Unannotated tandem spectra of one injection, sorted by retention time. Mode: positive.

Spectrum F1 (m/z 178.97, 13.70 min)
strong (>30%): 160.94
medium (5-30%): 92.84 106.90 120.96 133.06 135.07 136.96
weak (<5%): 122.96 150.98

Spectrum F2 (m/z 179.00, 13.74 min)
strong (>30%): 160.97
medium (5-30%): 92.82 106.89 120.90 132.97 134.98
weak (<5%): 122.88 136.96 151.01

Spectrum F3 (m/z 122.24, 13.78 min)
strong (>30%): 101.89
medium (5-30%): 78.93 80.87 104.81 110.47
weak (<5%): 93.89 100.98 122.09

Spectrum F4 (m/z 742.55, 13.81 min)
strong (>30%): 657.60 675.49
medium (5-30%): 449.39 461.40 639.50
weak (<5%): 621.60 689.36 707.27

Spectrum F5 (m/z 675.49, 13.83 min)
strong (>30%): 639.61 657.52
medium (5-30%): 449.40 461.47 515.55 621.61
weak (<5%): 265.25 405.39 497.42 603.51

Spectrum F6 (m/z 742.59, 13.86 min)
strong (>30%): 657.54 675.48
medium (5-30%): 449.42 639.48
weak (<5%): 461.47 689.42

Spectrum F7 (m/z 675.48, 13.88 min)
strong (>30%): 639.62 657.58
medium (5-30%): 449.41 461.30 515.46 621.54
weak (<5%): 265.06 331.28 405.38 407.54 431.34 513.32 603.48

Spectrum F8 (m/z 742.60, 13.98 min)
strong (>30%): 657.48 675.49
medium (5-30%): 449.39 639.50
weak (<5%): 461.38 621.56 689.49 707.52

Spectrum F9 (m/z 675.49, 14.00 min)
strong (>30%): 657.54
medium (5-30%): 265.13 405.40 449.42 461.40 515.51 621.54 639.51
weak (<5%): 331.32 349.40 387.36 447.53 513.52

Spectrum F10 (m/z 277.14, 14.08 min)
strong (>30%): 158.97 199.05 217.09
medium (5-30%): 110.94 118.93 147.00 156.98 189.15
weak (<5%): 173.11 235.19

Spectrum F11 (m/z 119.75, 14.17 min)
strong (>30%): 78.84
medium (5-30%): 90.87 98.72 99.44 107.43 108.31 119.42
weak (<5%): 68.82 77.64 91.96 102.65 104.93 110.43

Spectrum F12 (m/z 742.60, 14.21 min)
strong (>30%): 657.51 675.53
medium (5-30%): 449.34 461.46 639.48
weak (<5%): 621.49 689.50 707.39

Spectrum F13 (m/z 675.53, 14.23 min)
strong (>30%): 639.53 657.61
medium (5-30%): 265.12 405.35 449.46 461.41 515.49 621.60
weak (<5%): 497.61 603.59

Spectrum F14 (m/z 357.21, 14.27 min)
strong (>30%): 158.99 177.01 217.15 235.11
medium (5-30%): 104.88 175.02 189.10 199.06 281.29 299.14 339.26
weak (<5%): 116.87 149.07 173.06

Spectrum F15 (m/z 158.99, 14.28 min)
strong (>30%): 116.93 130.98
medium (5-30%): 66.85 80.74 104.95 143.98
weak (<5%): 90.85 92.86 159.05

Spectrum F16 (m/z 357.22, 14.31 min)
strong (>30%): 158.98 177.07 217.06 235.22
medium (5-30%): 104.89 175.10 189.07 199.09 281.18 299.17 339.20
weak (<5%): 116.95 130.98 149.09 161.10 173.13

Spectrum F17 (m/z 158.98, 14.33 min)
strong (>30%): 116.89 130.95
medium (5-30%): 66.96 80.92 90.84 104.95 143.95
weak (<5%): 92.91 142.15 159.10

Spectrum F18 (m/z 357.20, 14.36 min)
strong (>30%): 158.99 176.99 217.10 235.09
medium (5-30%): 104.92 175.03 189.12 199.11 281.20 299.20 339.23
weak (<5%): 116.93 130.94 149.07 161.06

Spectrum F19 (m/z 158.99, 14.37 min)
strong (>30%): 116.96 130.91
medium (5-30%): 66.86 104.96 144.09
weak (<5%): 78.83 80.84 90.86 92.92 141.88

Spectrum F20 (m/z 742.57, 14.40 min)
strong (>30%): 657.57 675.50
medium (5-30%): 449.40 639.57
weak (<5%): 461.47 621.58 689.57 707.37

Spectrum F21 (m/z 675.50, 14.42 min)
strong (>30%): 657.59
medium (5-30%): 265.20 449.39 461.46 515.47 621.59 639.49
weak (<5%): 331.37 405.36 479.36 497.41 513.37 531.47 603.62

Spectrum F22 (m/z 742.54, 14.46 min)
strong (>30%): 657.51 675.48
medium (5-30%): 449.36 461.44 639.51
weak (<5%): 349.23 621.62 689.39 707.46

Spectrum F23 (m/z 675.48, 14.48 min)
strong (>30%): 639.58 657.50
medium (5-30%): 449.43 461.39 515.47 621.49
weak (<5%): 265.21 349.33 387.37 405.38 443.62 447.22 487.48 585.58 603.66

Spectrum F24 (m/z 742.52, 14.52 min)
strong (>30%): 657.49 675.50
medium (5-30%): 449.40 639.52
weak (<5%): 461.41 621.60 689.56 707.37

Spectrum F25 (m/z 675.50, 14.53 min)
strong (>30%): 657.55
medium (5-30%): 405.37 449.45 461.39 515.47 621.59 639.55
weak (<5%): 265.22 387.42 479.45 497.39 531.47 603.51

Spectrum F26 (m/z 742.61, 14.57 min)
strong (>30%): 657.50 675.49
medium (5-30%): 449.41 639.58
weak (<5%): 461.34 621.53 689.58 707.26

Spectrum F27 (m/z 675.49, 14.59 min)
strong (>30%): 657.51
medium (5-30%): 449.41 461.47 515.50 621.56 639.54
weak (<5%): 265.23 349.33 405.28 443.53 487.41 497.43

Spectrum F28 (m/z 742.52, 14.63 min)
strong (>30%): 657.51 675.48
medium (5-30%): 449.32 461.44 639.60
weak (<5%): 621.50 689.43

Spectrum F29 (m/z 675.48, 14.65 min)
strong (>30%): 657.60
medium (5-30%): 405.26 449.45 461.45 515.52 621.60 639.49
weak (<5%): 265.23 331.31 387.18 487.47 513.58 603.44

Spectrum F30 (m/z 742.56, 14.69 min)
strong (>30%): 657.52 675.46
medium (5-30%): 449.35 639.47
weak (<5%): 461.41 621.59 689.51 707.32

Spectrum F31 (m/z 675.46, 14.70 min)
strong (>30%): 657.54
medium (5-30%): 449.40 461.41 515.34 621.50 639.58
weak (<5%): 265.18 349.23 405.31 497.51 603.65

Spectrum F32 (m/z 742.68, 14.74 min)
strong (>30%): 657.51 675.49
medium (5-30%): 449.32 461.41 639.46
weak (<5%): 407.35 621.57 689.66 707.39

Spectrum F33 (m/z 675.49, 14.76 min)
strong (>30%): 657.50
medium (5-30%): 449.41 461.41 515.44 621.56 639.61
weak (<5%): 265.23 331.34 349.40 387.35 405.35 431.40 443.35 447.32 487.48 497.57 603.57

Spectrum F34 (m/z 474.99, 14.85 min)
strong (>30%): 293.17 457.26
medium (5-30%): 353.10 456.64
weak (<5%): 215.20 233.10 275.22 337.25 397.17 415.30

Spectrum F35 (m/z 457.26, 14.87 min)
strong (>30%): 215.09 337.19 397.25
medium (5-30%): 157.09 175.00 197.10 217.11 233.11 257.14 275.13 279.18 293.08 295.12 355.20
weak (<5%): 173.13 187.10 189.15 319.17 335.16 414.97

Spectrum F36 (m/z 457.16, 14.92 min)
strong (>30%): 215.08 293.15 337.16 397.13
medium (5-30%): 157.03 173.08 175.09 197.15 216.96 233.18 257.19 275.19 279.21 295.15 355.18
weak (<5%): 141.98 187.02 189.11 253.18 319.06 335.10 415.04

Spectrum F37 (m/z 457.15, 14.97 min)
strong (>30%): 215.07 293.18 337.15 397.23
medium (5-30%): 157.10 173.06 175.07 197.18 233.17 257.10 275.12 279.18 295.18 335.09 355.21
weak (<5%): 141.00 187.15 189.21 217.09 319.19 415.04

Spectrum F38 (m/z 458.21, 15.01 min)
strong (>30%): 259.16 362.91
medium (5-30%): 199.13 217.16 303.00 319.13 321.15 422.86 441.07
weak (<5%): 157.04 159.08 203.07 276.97 302.38 318.52 337.12 422.02

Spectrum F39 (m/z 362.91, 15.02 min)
strong (>30%): 156.98 199.09 217.16 259.15 303.11 321.20
medium (5-30%): 161.00 203.02 247.42 302.35
weak (<5%): 271.18

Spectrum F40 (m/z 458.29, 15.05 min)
strong (>30%): 259.16 363.00
medium (5-30%): 157.04 199.05 217.08 302.93 319.11 321.16 337.12 362.38 422.89 441.07
weak (<5%): 159.04 203.09 277.03 318.44

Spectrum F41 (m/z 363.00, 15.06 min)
strong (>30%): 157.10 199.13 203.02 217.15 259.15 302.99 321.19
medium (5-30%): 161.22 189.05
weak (<5%): 285.22

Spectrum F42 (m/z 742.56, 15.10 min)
strong (>30%): 657.59 675.56
medium (5-30%): 449.40 639.51
weak (<5%): 461.44 621.62 689.48

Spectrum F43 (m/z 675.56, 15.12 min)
strong (>30%): 657.56
medium (5-30%): 265.20 405.35 449.33 461.45 515.52 621.65 639.61
weak (<5%): 603.54

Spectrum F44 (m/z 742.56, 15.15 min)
strong (>30%): 657.48 675.49
medium (5-30%): 449.36 639.49
weak (<5%): 461.44 621.57 689.46 707.40

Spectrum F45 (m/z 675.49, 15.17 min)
strong (>30%): 639.54 657.51
medium (5-30%): 449.43 461.42 515.42 621.64
weak (<5%): 265.15 349.29 387.40 405.27 513.52 603.62

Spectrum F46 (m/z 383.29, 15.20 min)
strong (>30%): 130.96 159.01 175.11 177.02 217.21 235.18
medium (5-30%): 149.03 189.17 199.06 307.23 325.24 365.30
weak (<5%): 116.98 132.95 147.03 157.06 161.01 173.04 178.98

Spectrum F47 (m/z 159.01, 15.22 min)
strong (>30%): 116.89 130.89
medium (5-30%): 80.85 104.91 144.02
weak (<5%): 66.83 90.97 142.02

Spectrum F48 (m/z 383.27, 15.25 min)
strong (>30%): 130.98 158.99 175.11 177.00 217.10 235.18
medium (5-30%): 148.99 189.14 199.06 325.28 365.27
weak (<5%): 116.94 133.09 146.98 157.08 161.08 173.08 207.16 307.23

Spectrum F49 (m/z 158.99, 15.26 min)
strong (>30%): 104.93 116.87 130.99
medium (5-30%): 66.83 80.88 90.95 143.94

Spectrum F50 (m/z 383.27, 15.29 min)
strong (>30%): 130.92 159.05 174.98 176.99 217.07 235.15
medium (5-30%): 149.07 189.08 199.11 307.18 325.28 365.23
weak (<5%): 116.84 132.95 147.00 157.01 161.01 273.22

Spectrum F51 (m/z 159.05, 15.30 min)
strong (>30%): 116.88 130.93
medium (5-30%): 66.86 80.91 104.93 144.09
weak (<5%): 90.90 92.98 118.92 141.97

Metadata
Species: Celastrus orbiculatus
MS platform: Thermo LTQ
Project: 20200424 Celastrace orbiculatus CBNU
Repository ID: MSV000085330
